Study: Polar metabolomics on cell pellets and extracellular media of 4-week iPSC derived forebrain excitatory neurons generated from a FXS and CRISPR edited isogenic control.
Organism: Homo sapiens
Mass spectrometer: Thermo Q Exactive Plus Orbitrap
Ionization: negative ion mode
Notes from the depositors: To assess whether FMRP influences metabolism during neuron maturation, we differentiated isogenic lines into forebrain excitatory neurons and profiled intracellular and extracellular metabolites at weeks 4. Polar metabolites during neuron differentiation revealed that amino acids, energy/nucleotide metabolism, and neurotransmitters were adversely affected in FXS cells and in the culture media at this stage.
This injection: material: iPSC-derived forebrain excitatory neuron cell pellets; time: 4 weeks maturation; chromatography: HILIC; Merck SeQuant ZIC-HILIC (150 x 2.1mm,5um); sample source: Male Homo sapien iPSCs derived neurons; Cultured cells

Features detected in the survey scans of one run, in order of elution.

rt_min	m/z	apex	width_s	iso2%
7.39	112.039	7.8e5	21	-
7.39	172.957	7.5e5	17	-
7.39	176.056	7.0e5	9	-
7.39	209.934	5.4e5	6	-
7.39	377.086	4.5e5	16	36
7.39	119.034	4.4e5	24	-
7.39	206.071	4.3e5	14	-
7.39	336.899	3.8e5	16	-
7.39	287.912	3.5e5	14	-
7.39	163.839	3.4e5	20	-
7.39	233.924	3.1e5	14	-
7.39	158.045	2.8e5	9	-
7.39	88.003	2.6e5	17	-
7.39	311.912	2.6e5	16	-
7.39	152.883	2.3e5	22	-
7.39	102.018	2.3e5	23	-
7.39	154.946	2.3e5	17	-
7.39	268.801	2.3e5	15	-
7.39	362.027	2.2e5	16	-
7.39	331.919	2.1e5	16	-
7.39	234.921	1.9e5	14	-
7.39	267.035	1.9e5	14	-
7.39	211.931	1.9e5	7	-
7.39	289.909	1.8e5	5	-
7.39	268.902	1.7e5	6	-
7.39	371.009	1.6e5	5	-
7.39	441.001	1.3e5	14	-
7.39	254.939	1.3e5	13	-
7.39	335.903	1.1e5	16	-
7.39	266.804	1.1e5	16	-
7.39	243.045	1.0e5	5	-
7.39	326.065	5.4e5	6	32
7.39	247.040	1.5e5	9	-
7.39	475.111	9.8e4	6	-
7.41	130.040	8.0e5	11	-
7.41	133.051	7.7e5	13	-
7.41	118.040	7.2e5	13	-
7.41	120.056	7.1e5	12	-
7.41	171.067	6.9e5	13	-
7.41	237.124	6.8e5	42	-
7.41	124.051	6.7e5	11	-
7.41	107.024	6.6e5	6	-
7.41	175.062	6.5e5	11	-
7.41	159.067	6.3e5	11	-
7.41	90.008	6.3e5	11	-
7.41	93.008	6.0e5	6	-
7.41	110.035	5.8e5	11	-
7.41	186.078	5.5e5	11	-
7.41	95.024	5.4e5	6	-
7.41	147.067	5.2e5	13	-
7.41	108.019	4.9e5	6	-
7.41	189.077	4.8e5	11	-
7.41	125.035	4.3e5	6	-
7.41	187.062	4.2e5	11	-
7.41	177.077	4.1e5	11	-
7.41	116.034	4.1e5	24	-
7.41	198.078	3.8e5	11	-
7.41	152.046	3.7e5	6	-
7.41	111.019	3.6e5	11	-
7.41	149.046	3.5e5	10	-
7.41	116.024	3.5e5	10	-
7.41	146.035	3.4e5	10	-
7.41	173.046	3.4e5	11	-
7.41	173.082	3.2e5	13	-
7.41	192.066	3.2e5	20	-
7.41	138.066	3.1e5	10	-
7.41	184.062	3.0e5	6	-
7.41	172.062	3.0e5	12	-
7.41	164.046	2.9e5	6	-
7.41	160.051	2.9e5	10	-
7.41	134.894	2.9e5	26	-
7.41	191.056	2.9e5	6	-
7.41	166.061	2.8e5	10	-
7.41	114.018	2.7e5	9	-
7.41	94.003	2.7e5	4	-
7.41	216.089	2.5e5	12	-
7.41	133.040	2.5e5	13	-
7.41	190.073	2.5e5	10	-
7.41	123.019	2.4e5	11	-
7.41	140.046	2.4e5	4	-
7.41	201.078	2.3e5	10	-
7.41	120.019	2.3e5	10	-
7.41	119.024	2.3e5	13	-
7.41	139.050	2.3e5	13	-
7.41	151.050	2.3e5	11	-
7.41	200.094	2.3e5	10	-
7.41	213.089	2.2e5	12	-
7.41	138.030	2.2e5	10	-
7.41	214.073	2.2e5	20	-
7.41	108.056	2.2e5	11	-
7.41	150.030	2.0e5	10	-
7.41	161.082	2.0e5	6	-
7.41	211.973	2.0e5	6	-
7.41	104.024	2.0e5	4	-
7.41	210.078	2.0e5	14	-
7.41	178.061	2.0e5	10	-
7.41	228.089	1.9e5	3	-
7.41	328.169	1.9e5	7	-
7.41	96.055	1.8e5	11	-
7.41	225.089	1.7e5	4	-
7.41	244.023	1.7e5	7	-
7.41	155.035	1.6e5	12	-
7.41	205.072	1.6e5	16	-
7.41	165.077	1.6e5	10	-
7.41	191.093	1.6e5	10	-
7.41	132.019	1.6e5	7	-
7.41	135.067	1.6e5	11	-
7.41	151.062	1.6e5	6	-
7.41	174.066	1.6e5	10	-
7.41	237.090	1.6e5	10	-
7.41	133.059	1.5e5	12	-
7.41	187.097	1.5e5	22	-
7.41	212.094	1.5e5	14	-
7.41	174.078	1.5e5	12	-
7.41	203.093	1.4e5	12	-
7.41	162.078	1.4e5	9	-
7.41	230.104	1.4e5	4	-
7.41	243.100	1.3e5	4	-
7.41	232.084	1.2e5	4	-
7.41	255.100	1.2e5	7	-
7.41	275.054	1.2e5	15	-
7.41	98.035	1.2e5	4	-
7.41	130.022	1.2e5	27	-
7.41	164.082	1.1e5	12	-
7.41	185.046	1.1e5	10	-
7.41	188.093	1.1e5	11	-
7.41	236.105	1.0e5	6	-
7.41	155.045	9.9e4	16	-
7.41	241.084	9.8e4	7	-
7.41	218.104	9.7e4	10	-
7.41	239.105	9.6e4	8	-
7.41	100.003	9.5e4	14	-
7.42	294.179	1.3e5	30	-
7.42	329.153	1.2e5	4	27
7.44	85.028	5.2e5	31	-
7.44	132.867	4.3e5	24	-
7.44	112.987	4.2e5	27	-
7.44	71.012	2.7e5	20	-
7.44	134.864	2.5e5	37	-
7.44	167.836	2.0e5	6	-
7.44	164.835	1.8e5	6	-
7.44	171.831	1.5e5	7	-
7.44	136.862	1.2e5	39	-
7.44	370.141	1.1e5	10	-
7.44	371.137	4.3e5	7	-
7.46	197.807	7.0e5	9	-
7.46	199.804	3.8e5	7	-
7.49	89.013	1.4e5	12	-
7.49	156.056	1.4e5	11	-
7.49	119.060	1.3e5	7	-
7.49	158.072	1.2e5	13	-
7.49	292.073	1.1e5	7	-
7.49	158.035	9.6e4	13	-
7.53	215.032	5.7e5	16	-
7.53	72.008	4.1e5	6	-
7.53	178.006	2.8e5	11	-
7.53	217.030	2.2e5	16	-
7.53	118.044	2.1e5	10	-
7.53	317.050	1.2e5	8	-
7.53	103.998	1.2e5	54	-
7.56	307.120	1.6e5	9	-
7.56	175.072	1.4e5	10	-
7.56	281.073	1.1e5	7	-
7.56	254.016	2.3e5	16	-
7.58	190.035	3.2e5	30	-
7.58	158.042	1.9e5	13	-
7.58	100.984	1.2e5	54	-
7.59	308.116	4.7e5	10	-
7.60	122.035	3.5e5	16	-
7.60	96.976	2.9e5	74	-
7.60	400.132	2.2e5	10	-
7.60	170.996	1.7e5	26	-
7.60	177.040	1.5e5	11	-
7.60	203.028	1.4e5	13	-
7.60	166.061	1.4e5	10	-
7.60	265.148	1.3e5	22	-
7.60	140.987	1.0e5	14	-
7.61	322.095	3.4e5	7	-
7.61	299.025	1.6e5	10	-
7.61	321.099	9.8e4	7	-
7.63	91.029	5.8e5	7	-
7.63	281.025	2.3e5	9	6
7.63	300.002	1.9e5	11	-
7.63	222.024	1.6e5	10	-
7.63	378.137	1.4e5	9	11
7.63	211.083	1.3e5	17	-
7.63	114.018	1.2e5	9	-
7.63	329.139	1.2e5	9	-
7.63	154.086	1.1e5	159	-
7.63	135.970	9.8e4	33	-
7.65	112.050	4.5e5	16	-
7.65	131.035	3.7e5	4	-
7.65	136.051	3.6e5	9	-
7.65	122.063	3.4e5	11	-
7.65	244.099	3.2e5	9	49
7.65	293.071	2.7e5	14	-
7.65	275.065	2.2e5	9	-
7.65	78.958	2.1e5	9	-
7.65	124.987	1.9e5	18	-
7.65	460.168	1.7e5	11	-
